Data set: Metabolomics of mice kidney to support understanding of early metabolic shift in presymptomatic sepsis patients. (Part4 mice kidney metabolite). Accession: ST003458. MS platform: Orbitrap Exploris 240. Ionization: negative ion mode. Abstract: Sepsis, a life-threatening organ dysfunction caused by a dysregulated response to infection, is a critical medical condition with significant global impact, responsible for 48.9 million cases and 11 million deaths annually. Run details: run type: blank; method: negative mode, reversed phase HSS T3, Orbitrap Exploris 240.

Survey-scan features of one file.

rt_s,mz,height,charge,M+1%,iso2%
548,480.811,4.1e4,-,-,-
548,175.910,3.7e4,-,-,-
548,222.841,3.6e4,-,-,-
548,162.934,2.9e4,-,-,-
548,136.906,2.6e4,-,-,-
549,598.854,4.7e4,-,-,-
549,555.226,4.1e4,-,-,-
549,673.742,3.8e4,-,-,-
549,84.991,3.7e4,-,-,-
550,506.204,9.8e4,-,-,-
550,175.962,6.2e4,-,-,-
550,349.867,5.0e4,-,-,-
550,567.157,4.9e4,-,-,-
550,519.779,3.7e4,-,-,-
550,218.952,3.6e4,-,-,-
550,350.858,3.6e4,-,-,-
550,290.890,3.5e4,-,-,-
550,172.894,3.0e4,-,-,-
550,527.808,2.7e4,-,-,-
550,756.741,2.7e4,-,-,-
550,625.188,2.7e4,-,-,-
550,306.908,2.7e4,-,-,-
550,557.201,1.1e5,-,-,-
550,223.901,9.9e4,-,-,-
550,104.929,4.4e4,-,-,-
550,541.824,4.3e4,-,-,-
550,212.921,4.0e4,-,-,-
550,328.891,3.1e4,-,-,-
550,524.775,3.1e4,-,-,-
551,176.875,4.7e4,-,-,-
551,186.853,3.9e4,-,-,-
551,115.957,3.7e4,-,-,-
551,425.170,3.6e4,-,-,-
551,374.132,3.3e4,-,-,-
551,468.816,3.3e4,-,-,-
551,257.906,3.1e4,-,-,-
551,197.808,2.7e4,-,-,-
551,591.762,2.5e4,-,-,-
551,187.936,2.4e4,-,-,-
552,266.896,5.6e4,-,-,-
552,610.809,5.4e4,-,-,-
552,271.228,4.8e4,-,-,-
552,416.150,4.3e4,-,-,-
552,147.939,3.8e4,-,-,-
552,738.768,3.8e4,-,-,-
552,210.867,3.7e4,-,-,-
552,478.777,3.6e4,-,-,-
552,624.754,3.5e4,-,-,-
552,321.872,2.8e4,-,-,-
552,182.902,2.8e4,-,-,-
552,159.887,2.6e4,-,-,-
552,388.890,2.6e4,-,-,-
552,474.192,4.5e4,-,-,-
552,406.122,4.3e4,-,-,-
552,544.818,4.2e4,-,-,-
552,330.899,4.0e4,-,-,-
552,136.984,3.1e4,-,-,-
553,464.803,3.0e4,-,-,-
553,365.885,2.9e4,-,-,-
553,654.805,4.2e4,-,-,-
553,216.870,4.0e4,-,-,-
553,489.825,3.6e4,-,-,-
553,318.799,3.4e4,-,-,-
553,324.908,2.6e4,-,-,-
554,622.761,5.6e4,-,-,-
554,149.004,3.2e4,-,-,-
555,389.176,3.5e4,-,-,-
555,285.940,3.5e4,-,-,-
555,666.841,2.9e4,-,-,-
555,417.849,2.8e4,-,-,-
555,373.204,1.2e5,-,-,-
555,418.130,1.2e5,-,-,-
555,480.103,8.9e4,-,-,-
555,510.133,8.4e4,-,-,-
555,431.107,7.7e4,-,-,-
555,699.962,7.6e4,-,-,-
555,434.049,7.2e4,-,-,-
555,470.074,6.4e4,-,-,-
555,423.075,6.0e4,-,-,-
555,436.046,5.9e4,-,-,-
555,564.060,5.7e4,-,-,-
555,402.066,4.4e4,-,-,-
555,233.890,3.7e4,-,-,-
555,472.071,3.6e4,-,-,-
555,494.816,3.1e4,-,-,-
555,518.831,2.9e4,-,-,-
555,155.897,2.6e4,-,-,-
556,520.162,8.6e4,-,-,-
556,136.892,4.7e4,-,-,-
556,288.936,4.0e4,-,-,-
556,500.103,3.9e4,-,-,-
556,486.117,3.8e4,-,-,-
556,463.890,3.6e4,-,-,-
557,398.887,4.7e4,-,-,-
557,604.792,4.2e4,-,-,-
557,507.876,3.4e4,-,-,-
557,404.954,2.9e4,-,-,-
557,579.810,2.5e4,-,-,-
557,573.788,4.0e4,-,-,-
557,305.870,3.9e4,-,-,-
557,302.874,3.6e4,-,-,-
557,594.838,3.3e4,-,-,-
557,355.849,3.2e4,-,-,-
557,186.113,3.0e4,-,-,-
557,130.984,2.9e4,-,-,-
557,121.923,2.6e4,-,-,-
558,250.145,7.5e4,-,-,-
558,152.978,3.4e4,-,-,-
558,624.708,3.0e4,-,-,-
558,669.749,2.4e4,-,-,-
559,371.291,7.7e4,-,-,-
559,191.932,4.5e4,-,-,-
559,114.949,3.9e4,-,-,-
559,187.098,3.5e4,-,-,-
559,556.719,3.3e4,-,-,-
559,182.902,3.0e4,-,-,-
559,147.942,2.5e4,-,-,-
559,219.951,9.0e4,-,-,-
559,393.894,3.7e4,-,-,-
559,262.858,3.4e4,-,-,-
559,344.864,2.9e4,-,-,-
559,350.858,2.8e4,-,-,-
559,147.935,2.7e4,-,-,-
560,235.827,6.3e4,-,-,-
560,227.796,5.3e4,-,-,-
560,199.851,4.7e4,-,-,-
560,754.739,4.5e4,-,-,-
560,159.947,3.9e4,-,-,-
560,189.940,3.7e4,-,-,-
560,527.808,3.3e4,-,-,-
560,489.825,3.2e4,-,-,-
560,181.907,3.1e4,-,-,-
560,308.864,2.8e4,-,-,-
560,482.810,2.8e4,-,-,-
560,212.919,2.6e4,-,-,-
561,222.841,4.0e4,-,-,-
561,778.712,3.7e4,-,-,-
561,132.923,3.5e4,-,-,-
561,413.194,3.3e4,-,-,-
561,374.132,3.3e4,-,-,-
561,224.909,3.9e4,-,-,-
561,157.863,2.7e4,-,-,-
562,189.858,5.1e4,-,-,-
563,738.767,4.6e4,-,-,-
563,335.881,2.5e4,-,-,-
563,294.880,4.3e4,-,-,-
563,349.903,4.3e4,-,-,-
563,728.811,2.6e4,-,-,-
564,361.166,7.5e4,-,-,-
564,378.156,4.1e4,-,-,-
564,744.784,3.3e4,-,-,-
564,502.223,3.2e4,-,-,-
564,214.880,2.7e4,-,-,-
564,679.705,2.6e4,-,-,-
564,99.962,2.5e4,-,-,-
565,204.897,4.0e4,-,-,-
565,221.842,3.6e4,-,-,-
565,624.707,3.0e4,-,-,-
565,517.779,2.7e4,-,-,-
565,488.778,2.7e4,-,-,-
565,318.798,2.6e4,-,-,-
565,482.166,7.2e4,-,-,-
565,607.090,5.3e4,-,-,-
565,492.195,5.3e4,-,-,-
565,529.147,5.0e4,-,-,-
565,297.925,3.9e4,-,-,-
565,266.896,3.9e4,-,-,-
565,324.835,3.8e4,-,-,-
565,160.893,3.8e4,-,-,-
565,187.098,3.5e4,-,-,-
565,500.784,3.3e4,-,-,-
565,89.941,3.3e4,-,-,-
565,659.106,3.3e4,-,-,-
565,502.134,2.9e4,-,-,-
565,597.134,2.9e4,-,-,-
565,407.879,2.9e4,-,-,-
565,232.840,2.7e4,-,-,-
565,130.940,2.7e4,-,-,-
565,128.871,2.7e4,-,-,-
566,461.159,1.2e5,1,26,-
566,471.115,1.0e5,-,-,-
566,102.934,9.9e4,-,-,-
566,410.162,9.4e4,-,-,-
566,539.102,7.5e4,-,-,-
566,455.142,4.0e4,-,-,-
566,147.935,3.5e4,-,-,-
566,523.129,3.2e4,-,-,-
566,146.942,3.0e4,-,-,-
566,130.984,2.9e4,-,-,-
566,505.173,2.9e4,-,-,-
567,675.077,5.5e4,-,-,-
567,261.881,3.9e4,-,-,-
567,155.897,3.7e4,-,-,-
567,437.814,3.1e4,-,-,-
567,178.904,2.7e4,-,-,-
567,484.163,4.5e4,-,-,-
567,231.871,4.0e4,-,-,-
567,197.808,3.7e4,-,-,-
567,173.876,3.1e4,-,-,-
567,308.864,3.0e4,-,-,-
567,147.942,2.8e4,-,-,-
567,159.947,2.5e4,-,-,-
568,415.318,6.5e4,-,-,-
568,204.018,3.6e4,-,-,-
568,195.855,2.7e4,-,-,-
568,592.763,2.7e4,-,-,-
568,203.844,2.7e4,-,-,-
568,342.824,2.6e4,-,-,-
568,187.842,2.6e4,-,-,-
569,238.858,3.5e4,-,-,-
569,202.929,3.5e4,-,-,-
569,266.919,2.9e4,-,-,-
569,199.900,4.9e4,-,-,-
569,306.908,3.2e4,-,-,-
569,203.074,3.1e4,-,-,-
570,206.855,3.2e4,-,-,-
570,204.974,3.1e4,-,-,-
570,417.849,2.8e4,-,-,-
570,550.799,2.8e4,-,-,-
570,115.957,2.5e4,-,-,-
570,132.923,5.0e4,-,-,-
570,619.767,4.5e4,-,-,-
570,464.803,4.0e4,-,-,-
570,413.195,3.0e4,-,-,-
570,102.942,2.9e4,-,-,-
570,262.858,2.7e4,-,-,-
570,220.945,2.5e4,-,-,-
571,216.870,3.5e4,-,-,-
572,414.850,4.0e4,-,-,-
572,235.827,3.2e4,-,-,-
572,321.872,3.1e4,-,-,-
572,597.789,2.9e4,-,-,-
572,494.815,2.9e4,-,-,-
573,260.917,4.7e4,-,-,-
573,372.900,3.5e4,-,-,-
573,520.910,3.3e4,-,-,-
573,335.881,2.8e4,-,-,-
573,611.716,2.7e4,-,-,-
573,178.961,2.4e4,-,-,-
574,666.060,5.7e4,-,-,-
574,164.836,5.1e4,-,-,-
574,654.806,4.5e4,-,-,-
574,173.876,3.2e4,-,-,-
574,210.916,3.1e4,-,-,-
574,159.887,2.8e4,-,-,-
574,661.384,1.1e5,-,-,-
574,462.878,9.1e4,-,-,-
574,210.867,4.1e4,-,-,-
574,544.818,3.9e4,-,-,-
574,270.971,3.0e4,-,-,-
574,556.720,2.9e4,-,-,-
574,102.957,2.6e4,-,-,-
574,126.905,2.5e4,-,-,-
575,604.792,4.3e4,-,-,-
575,365.884,4.3e4,-,-,-
575,527.808,3.2e4,-,-,-
575,657.716,2.7e4,-,-,-
576,688.752,5.3e4,-,-,-
576,115.903,4.0e4,-,-,-
576,407.879,2.7e4,-,-,-
576,187.936,2.6e4,-,-,-
576,233.890,2.4e4,-,-,-
576,276.896,2.4e4,-,-,-
576,227.796,5.0e4,-,-,-
576,705.410,4.7e4,-,-,-
576,131.935,4.5e4,-,-,-
576,161.894,4.3e4,-,-,-
576,135.895,3.3e4,-,-,-
576,128.871,2.6e4,-,-,-
576,209.928,2.6e4,-,-,-
577,342.854,4.2e4,-,-,-
577,186.934,4.0e4,-,-,-
577,793.691,3.7e4,-,-,-
577,172.909,3.4e4,-,-,-
577,280.869,3.1e4,-,-,-
577,342.825,2.7e4,-,-,-
577,482.810,2.7e4,-,-,-
578,278.889,4.3e4,-,-,-
578,136.906,3.4e4,-,-,-
578,236.879,2.8e4,-,-,-
578,754.739,3.8e4,-,-,-
578,474.781,3.4e4,-,-,-
578,550.799,3.3e4,-,-,-
578,188.888,3.1e4,-,-,-
578,266.919,3.1e4,-,-,-
578,403.850,2.7e4,-,-,-
579,624.707,4.1e4,-,-,-
579,327.831,4.1e4,-,-,-
579,89.941,3.8e4,-,-,-
579,181.907,3.7e4,-,-,-
579,136.984,3.6e4,-,-,-
579,349.903,3.5e4,-,-,-
579,350.858,3.4e4,-,-,-
579,417.849,3.3e4,-,-,-
579,778.711,3.3e4,-,-,-
579,538.801,3.3e4,-,-,-
579,494.815,2.6e4,-,-,-
580,215.934,3.3e4,-,-,-
580,130.984,3.1e4,-,-,-
580,199.887,2.8e4,-,-,-
580,463.890,2.5e4,-,-,-
581,594.837,3.2e4,-,-,-
581,238.858,2.7e4,-,-,-
582,212.921,4.7e4,-,-,-
582,318.799,2.9e4,-,-,-
582,172.894,3.4e4,-,-,-
582,386.859,3.0e4,-,-,-
582,178.904,2.7e4,-,-,-
582,669.749,2.6e4,-,-,-
583,411.880,5.8e4,-,-,-
583,292.883,4.2e4,-,-,-
583,147.935,3.5e4,-,-,-
583,355.850,3.3e4,-,-,-
584,250.884,3.5e4,-,-,-
584,344.864,3.3e4,-,-,-
584,251.852,2.9e4,-,-,-
584,147.939,2.8e4,-,-,-
584,756.740,2.6e4,-,-,-
584,672.780,4.6e4,-,-,-
584,517.779,2.8e4,-,-,-
584,130.940,2.5e4,-,-,-
585,223.902,1.2e5,-,-,-
585,235.827,1.1e5,-,-,-
585,597.790,5.1e4,-,-,-
585,305.860,4.6e4,-,-,-
585,215.934,4.6e4,-,-,-
585,357.922,3.8e4,-,-,-
585,413.194,3.6e4,-,-,-
585,418.846,3.4e4,-,-,-
585,187.904,3.2e4,-,-,-
585,860.677,3.1e4,-,-,-
585,384.874,2.4e4,-,-,-
586,778.710,2.4e4,-,-,-
586,102.932,1.2e5,-,-,-
586,385.163,6.3e4,-,-,-
586,227.796,5.7e4,-,-,-
586,162.934,4.5e4,-,-,-
586,186.853,4.2e4,-,-,-
586,414.851,3.9e4,-,-,-
586,115.903,3.8e4,-,-,-
586,325.907,3.6e4,-,-,-
586,468.816,3.5e4,-,-,-
586,232.840,3.0e4,-,-,-
586,187.098,2.9e4,-,-,-
586,236.920,2.8e4,-,-,-
586,203.844,2.6e4,-,-,-
586,464.163,2.4e4,-,-,-
587,297.925,3.7e4,-,-,-
587,519.778,3.2e4,-,-,-
587,527.808,3.0e4,-,-,-
587,518.831,2.5e4,-,-,-
587,171.932,2.4e4,-,-,-
588,407.187,3.0e4,-,-,-
588,210.916,2.8e4,-,-,-
588,195.855,2.7e4,-,-,-
588,117.000,2.5e4,-,-,-
588,257.920,5.1e4,-,-,-
588,121.923,3.9e4,-,-,-
588,141.936,3.4e4,-,-,-
588,221.843,3.0e4,-,-,-
588,320.834,2.9e4,-,-,-
588,261.881,2.7e4,-,-,-
588,367.877,2.5e4,-,-,-
589,488.779,2.9e4,-,-,-
589,135.905,2.9e4,-,-,-
590,353.849,6.0e4,-,-,-
590,251.938,4.1e4,-,-,-
590,102.957,3.4e4,-,-,-
590,199.887,2.8e4,-,-,-
590,641.777,2.5e4,-,-,-
590,316.801,5.1e4,-,-,-
590,324.835,3.9e4,-,-,-
590,353.213,2.9e4,-,-,-
590,690.751,2.5e4,-,-,-
591,256.867,3.6e4,-,-,-
591,251.915,3.2e4,-,-,-
592,657.716,4.2e4,-,-,-
592,544.819,3.4e4,-,-,-
592,149.004,2.8e4,-,-,-
592,290.890,2.8e4,-,-,-
592,477.778,2.5e4,-,-,-
592,462.878,7.7e4,-,-,-
592,738.766,4.0e4,-,-,-
592,236.920,3.3e4,-,-,-
592,860.677,3.2e4,-,-,-
592,160.893,2.6e4,-,-,-
593,203.074,3.7e4,-,-,-
593,130.940,3.4e4,-,-,-
593,594.838,3.2e4,-,-,-
593,214.926,3.1e4,-,-,-
593,178.904,2.8e4,-,-,-
593,493.819,2.7e4,-,-,-
593,187.873,2.7e4,-,-,-
593,238.858,2.7e4,-,-,-
593,478.777,4.8e4,-,-,-
593,216.870,3.6e4,-,-,-
593,75.009,3.5e4,-,-,-
593,173.876,3.2e4,-,-,-
593,309.174,3.0e4,-,-,-
593,246.908,2.4e4,-,-,-
